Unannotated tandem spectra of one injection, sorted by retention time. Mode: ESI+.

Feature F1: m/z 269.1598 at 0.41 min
83.054 51
93.043 45
110.070 216
119.035 82
120.082 44
137.045 999
138.046 102

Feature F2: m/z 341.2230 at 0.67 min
84.081 108
93.045 79
110.070 999
111.072 64
112.084 40
120.078 43
129.102 61
129.139 40
136.074 53
138.064 42
143.119 42
165.140 47
175.143 75
183.152 97
185.128 128
186.128 50
191.117 74
209.098 59
215.139 270
226.148 42
228.207 43
236.172 64
237.180 40
244.171 41
263.174 40
269.196 73
274.212 119
276.167 175
280.164 390
281.169 53
285.186 43
297.188 136
315.202 107
316.207 42
319.716 55
333.214 67

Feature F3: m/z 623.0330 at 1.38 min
125.988 219
245.075 222
249.841 185
269.938 252
316.109 213
332.098 225
346.154 346
353.950 352
394.853 188
395.183 207
405.008 197
415.977 237
440.810 204
455.982 243
477.987 282
540.006 759
541.991 210
558.029 598
623.032 999

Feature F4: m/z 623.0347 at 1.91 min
204.969 273
245.926 393
249.081 504
290.793 299
314.117 435
334.014 512
343.986 465
351.976 260
366.180 248
373.135 299
393.966 700
405.833 555
413.998 312
414.058 427
455.970 393
456.983 260
464.927 333
476.013 440
478.010 273
482.915 329
494.011 418
512.990 363
534.877 337
540.013 717
558.018 593
623.034 999

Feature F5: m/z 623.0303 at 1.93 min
114.071 412
167.057 355
204.992 374
243.944 369
254.929 464
266.952 379
273.014 379
306.148 454
333.087 421
359.113 559
386.951 426
425.154 369
441.026 469
455.979 469
477.992 549
495.151 360
506.888 275
524.742 331
540.003 999
546.163 303
558.018 398
590.265 270
623.024 956

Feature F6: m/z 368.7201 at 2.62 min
91.057 96
99.068 103
101.110 102
114.058 102
115.048 129
120.079 247
126.054 104
129.101 999
147.112 97
155.114 111
159.073 110
181.095 124
181.127 126
195.116 109
199.106 216
209.126 238
215.140 118
221.107 96
226.153 369
227.108 127
240.131 143
244.165 314
252.179 96
253.120 98
268.139 102
279.177 128
291.118 98
301.084 98
301.155 103
314.185 99
324.205 123
325.189 105
338.094 107
339.869 101
340.231 100
358.251 107

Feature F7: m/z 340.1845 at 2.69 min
84.042 145
86.098 168
88.077 89
110.071 999
110.150 92
112.086 122
113.072 155
126.049 85
129.102 317
136.075 627
147.045 95
155.098 87
157.060 83
162.052 93
166.080 112
170.060 129
183.124 86
191.081 132
198.073 121
201.071 94
209.149 109
220.111 83
228.122 99
231.123 109
237.106 109
252.189 100
253.089 88
253.801 101
259.125 136
263.205 92
273.132 90
280.166 116
289.080 82
294.185 116
301.128 146
315.208 138

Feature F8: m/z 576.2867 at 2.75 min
101.070 69
101.110 65
102.051 88
110.069 122
112.048 73
129.104 86
136.071 88
173.088 77
203.099 104
209.156 72
244.165 81
260.158 64
299.122 70
305.052 63
317.150 64
318.165 66
344.138 73
348.165 185
367.110 88
387.225 65
404.728 74
416.796 74
422.709 63
431.228 72
433.489 97
445.168 114
494.213 84
515.771 62
519.541 76
521.653 87
559.306 74
563.278 104
566.312 73
573.304 114
574.215 70
576.285 999

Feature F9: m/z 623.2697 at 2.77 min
86.095 583
132.081 522
136.058 553
147.094 659
159.077 623
171.111 442
175.070 650
203.067 557
203.097 508
218.065 570
219.085 495
227.102 469
230.114 663
232.096 513
235.020 437
273.150 442
275.119 437
289.085 597
294.186 442
310.105 508
316.130 495
327.121 654
345.176 566
356.167 553
359.118 442
361.110 504
380.162 482
383.197 570
416.179 446
456.210 606
462.207 601
507.762 495
531.275 663
559.276 455
620.201 455
623.272 999

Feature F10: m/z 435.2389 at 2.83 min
110.071 238
129.104 222
132.101 191
136.075 561
140.068 346
141.067 159
141.101 230
142.084 187
168.065 200
169.098 176
173.090 205
174.096 184
175.088 294
183.147 296
185.091 258
187.109 212
203.102 999
211.148 204
212.139 178
213.088 184
215.103 164
229.149 193
231.095 821
233.113 157
233.149 165
243.136 170
244.165 597
249.159 541
258.144 181
266.123 160
277.158 213
313.188 203
325.186 341
341.180 159
358.210 373
396.228 166

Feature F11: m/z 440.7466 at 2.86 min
84.080 268
110.071 539
120.079 165
124.085 206
129.100 409
136.074 205
143.118 419
171.109 185
187.103 143
213.085 270
215.137 999
217.121 159
221.103 471
227.097 159
229.119 211
229.153 385
233.147 185
249.159 144
267.106 402
286.145 165
296.133 177
308.162 170
314.128 141
331.164 207
331.666 159
352.202 196
354.171 601
354.675 339
356.146 610
378.141 253
396.150 423
397.151 159
424.149 303
427.227 178
436.262 168
439.215 163

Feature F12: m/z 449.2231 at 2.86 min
102.056 133
116.070 218
120.078 175
129.105 269
132.101 186
161.092 238
171.076 450
172.080 123
182.085 141
187.071 201
189.084 253
197.126 430
199.074 164
201.123 558
203.103 439
213.086 243
217.083 516
218.088 167
227.057 121
229.116 227
229.155 188
231.098 341
243.133 999
245.076 319
261.142 229
300.122 140
300.670 122
317.118 130
319.133 130
328.208 161
334.143 136
357.205 122
362.186 133
365.722 298
418.228 128
447.250 683

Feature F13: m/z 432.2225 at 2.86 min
102.052 106
129.103 297
140.069 304
141.102 196
145.100 153
155.081 104
159.076 95
165.055 117
168.069 107
169.096 137
173.090 191
174.087 113
183.151 179
185.084 116
186.077 117
201.120 230
203.102 999
204.105 118
211.144 165
215.131 161
216.137 93
229.118 216
229.153 395
230.166 129
231.098 390
233.108 126
233.152 93
243.136 205
244.167 369
299.175 93
302.132 189
313.188 142
325.186 468
341.179 210
358.208 364
396.220 160

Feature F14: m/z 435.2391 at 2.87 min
102.055 69
127.086 93
136.074 122
140.069 175
141.064 61
145.093 48
147.112 74
155.079 57
158.082 51
168.065 123
169.096 61
173.092 131
175.089 86
183.150 114
185.093 116
187.069 49
203.102 999
204.107 126
211.145 110
226.154 71
231.098 561
233.111 90
243.136 59
244.164 430
249.162 48
264.174 58
280.130 84
302.135 88
313.187 67
325.186 270
326.191 66
341.182 100
351.208 66
358.209 199
368.228 55
396.223 140

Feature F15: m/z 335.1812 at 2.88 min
110.068 217
120.080 388
124.084 348
129.068 162
129.105 131
130.088 130
136.077 164
147.044 123
147.112 250
155.080 126
157.105 136
159.092 226
170.094 258
180.081 130
199.107 150
208.107 139
209.099 211
214.126 140
235.118 412
238.122 158
239.112 456
240.118 143
244.164 167
252.112 138
258.157 270
263.115 393
264.103 171
268.177 161
270.124 174
276.176 146
280.172 133
281.123 999
282.130 137
285.201 280
286.145 169
320.137 263

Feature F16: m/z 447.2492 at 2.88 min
102.054 245
126.054 171
132.101 159
136.074 401
159.076 211
171.072 217
173.125 141
182.084 189
187.072 176
189.088 176
197.131 157
201.124 158
203.103 404
215.139 217
216.092 197
217.082 388
219.130 282
229.119 191
231.096 214
231.170 141
240.140 152
241.081 142
243.133 631
244.165 156
245.088 139
253.094 184
272.122 145
278.153 156
300.116 173
316.117 134
365.719 210
402.731 141
416.198 167
439.232 143
444.294 160
447.250 999

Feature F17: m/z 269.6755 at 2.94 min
84.079 163
86.093 135
87.101 74
93.042 161
98.060 96
110.070 999
110.109 96
111.075 76
112.088 94
113.072 79
114.073 76
119.051 59
120.081 61
121.039 87
123.050 77
129.103 98
134.091 66
136.076 204
137.089 65
138.063 68
155.092 197
157.105 168
165.136 64
175.122 80
201.122 66
205.073 66
205.108 66
225.168 70
226.171 97
227.134 62
229.156 84
235.122 64
249.144 64
252.145 59
253.158 85
259.137 62

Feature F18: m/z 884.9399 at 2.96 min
138.054 62
144.068 78
147.071 85
152.052 67
226.118 59
233.153 59
244.128 999
245.137 100
288.157 60
296.126 89
331.162 413
421.698 138
435.182 61
435.701 95
436.215 83
449.229 90
484.225 113
500.558 87
529.310 59
574.331 76
607.335 59
623.369 65
635.327 59
640.280 93
663.271 59
707.028 59
806.104 67
855.258 59
870.064 60
880.192 77
880.935 60
881.036 117
881.429 87
882.412 97
882.458 120
883.435 80

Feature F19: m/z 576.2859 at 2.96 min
110.070 129
136.072 37
200.143 45
201.123 39
203.100 47
213.156 36
215.135 52
229.119 57
229.154 81
230.075 45
235.114 44
241.081 45
243.129 54
245.084 48
314.141 53
315.143 43
320.169 139
321.174 120
322.181 39
340.150 39
348.166 298
349.165 55
373.184 38
443.210 40
445.201 45
450.709 39
459.224 38
471.246 84
487.245 36
529.286 39
558.300 42
560.247 42
561.252 41
567.279 36
574.339 56
576.283 999

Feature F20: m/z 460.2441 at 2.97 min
86.098 164
118.085 232
129.102 200
130.085 246
132.098 206
136.073 147
141.101 200
157.095 172
159.076 143
173.091 143
175.104 192
182.077 179
183.110 294
185.092 165
186.120 137
187.146 140
199.111 147
200.137 149
201.123 418
202.084 133
203.102 379
215.136 999
216.144 188
217.080 199
229.117 181
229.154 345
230.078 436
231.169 155
233.147 200
240.131 296
243.131 193
272.161 231
342.199 146
356.196 135
416.189 134
458.310 217

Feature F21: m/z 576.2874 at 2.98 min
86.093 30
110.070 119
129.102 62
136.075 33
147.112 76
187.108 29
195.113 31
214.091 31
215.136 34
216.138 41
217.080 78
229.121 30
229.152 39
230.161 33
234.148 62
243.135 33
245.071 30
258.143 31
294.144 34
298.108 34
301.076 43
316.148 37
320.171 112
321.177 94
323.181 32
348.168 262
349.162 54
357.186 29
371.156 29
450.713 38
457.243 32
471.234 80
471.741 58
567.276 48
574.320 38
576.287 999

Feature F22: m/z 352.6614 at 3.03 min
110.070 999
119.047 144
120.053 77
120.079 814
123.055 97
129.102 174
135.059 85
136.075 400
138.064 100
146.057 86
155.094 88
159.087 87
165.057 85
174.137 75
177.076 91
177.102 89
178.029 87
195.090 112
202.110 68
203.101 165
208.115 77
218.150 88
221.125 93
244.169 92
247.129 173
258.104 131
267.106 141
270.169 71
275.121 330
276.123 98
308.065 81
314.138 179
315.193 88
325.158 88
327.156 75
340.152 111

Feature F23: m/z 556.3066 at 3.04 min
84.080 52
127.085 46
129.102 90
155.079 62
166.087 60
167.084 56
173.131 98
185.130 74
186.126 112
187.135 64
198.128 49
199.091 62
212.104 54
213.087 158
214.118 198
215.130 67
221.079 49
225.132 57
227.080 47
227.104 58
229.115 53
229.153 51
230.113 999
231.115 110
241.079 65
242.115 47
251.101 59
279.098 61
279.136 53
311.171 64
326.149 51
356.185 57
360.154 62
375.086 49
385.253 47
512.621 46

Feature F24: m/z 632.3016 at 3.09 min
118.085 128
136.076 116
187.107 148
197.127 172
203.102 999
205.095 141
215.139 243
229.114 114
229.156 415
244.139 113
266.112 302
301.110 292
344.136 130
350.185 138
363.166 292
371.161 158
372.202 203
402.166 127
414.170 137
430.156 203
440.193 135
448.188 125
448.257 167
469.244 126
476.246 245
486.268 124
498.257 127
515.250 167
533.278 160
569.229 161
586.249 134
629.289 153
629.361 190
630.258 160
630.327 343
630.385 369

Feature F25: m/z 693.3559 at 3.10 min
136.076 288
155.082 70
173.127 56
184.155 60
201.078 65
203.105 80
215.136 97
219.133 80
227.101 61
231.097 65
240.096 56
251.148 61
253.117 71
256.125 209
277.115 62
278.145 78
303.154 54
304.129 108
315.162 119
321.152 209
344.180 66
355.197 250
360.108 69
373.206 999
374.212 228
387.188 65
435.191 81
436.189 80
453.228 71
464.177 56
481.194 56
635.003 61
673.352 63
690.344 69
691.287 80
691.350 82

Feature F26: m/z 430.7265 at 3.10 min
86.094 236
101.069 64
110.072 86
120.078 122
132.105 63
136.077 101
141.101 121
147.110 75
157.135 69
158.089 77
171.110 66
173.094 172
173.128 201
185.124 78
190.091 68
197.126 80
201.088 132
201.122 999
202.087 80
202.123 73
203.134 113
214.117 112
215.100 78
215.134 78
217.152 64
228.132 71
229.115 238
229.153 432
231.171 103
288.129 69
312.128 63
331.127 67
358.168 65
385.216 65
400.188 85
423.232 69

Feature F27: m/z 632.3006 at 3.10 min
101.072 136
136.077 94
203.103 999
229.122 88
229.151 141
244.092 105
244.130 131
259.099 139
266.117 122
272.170 99
279.130 107
313.129 107
315.162 146
330.164 150
357.188 108
363.163 184
384.151 88
389.200 109
392.211 124
401.193 88
402.156 148
427.181 100
429.233 137
430.143 207
430.251 90
432.203 92
448.251 99
476.249 274
515.265 114
533.269 93
551.213 92
586.257 113
629.364 101
629.805 156
630.332 279
630.387 179

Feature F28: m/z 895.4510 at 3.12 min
127.086 44
203.098 65
204.106 42
211.156 57
215.133 67
229.157 58
230.112 40
244.130 73
286.148 43
369.181 63
414.254 45
476.240 40
482.270 42
483.221 98
485.194 51
503.285 50
536.312 42
551.229 43
570.287 43
580.268 85
636.012 46
647.312 58
665.357 51
666.370 50
676.281 47
676.333 124
691.288 53
693.356 151
694.355 71
701.347 41
783.959 40
892.440 55
892.511 41
893.354 45
893.437 58
895.447 999

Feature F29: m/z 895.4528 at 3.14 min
132.099 58
185.096 62
203.103 68
230.113 77
263.137 87
312.167 44
316.160 64
330.168 43
336.149 43
350.174 44
387.680 45
407.207 49
416.088 39
453.278 40
455.246 40
465.208 43
466.210 51
479.252 51
483.217 93
484.225 78
498.306 74
522.314 52
529.225 53
556.213 47
561.284 43
563.237 46
579.316 46
665.350 99
676.340 76
693.351 285
694.358 115
727.724 44
821.420 42
870.512 42
877.446 42
895.456 999

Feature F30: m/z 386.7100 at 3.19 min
84.078 128
86.100 164
104.054 121
110.071 999
120.079 306
129.099 163
130.088 172
136.074 576
139.049 123
146.123 190
147.114 142
155.082 174
159.093 121
171.065 115
173.126 250
183.082 128
183.126 125
187.144 149
201.123 210
211.119 162
213.089 172
215.138 311
226.120 111
228.139 146
229.155 218
241.131 127
243.133 128
251.104 142
269.131 133
278.157 148
286.146 121
288.144 113
292.176 109
294.143 138
310.177 184
329.193 170

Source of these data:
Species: Homo sapiens
MS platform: maXis
Sample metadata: extract: ethyl acetate and methanol; clinical group: cystic fibrosis; method: Bruker maXis Impact II, C18 reversed-phase LC-MS/MS; material: sputum
Project: Longitudinal CF Sputum Samples
Repository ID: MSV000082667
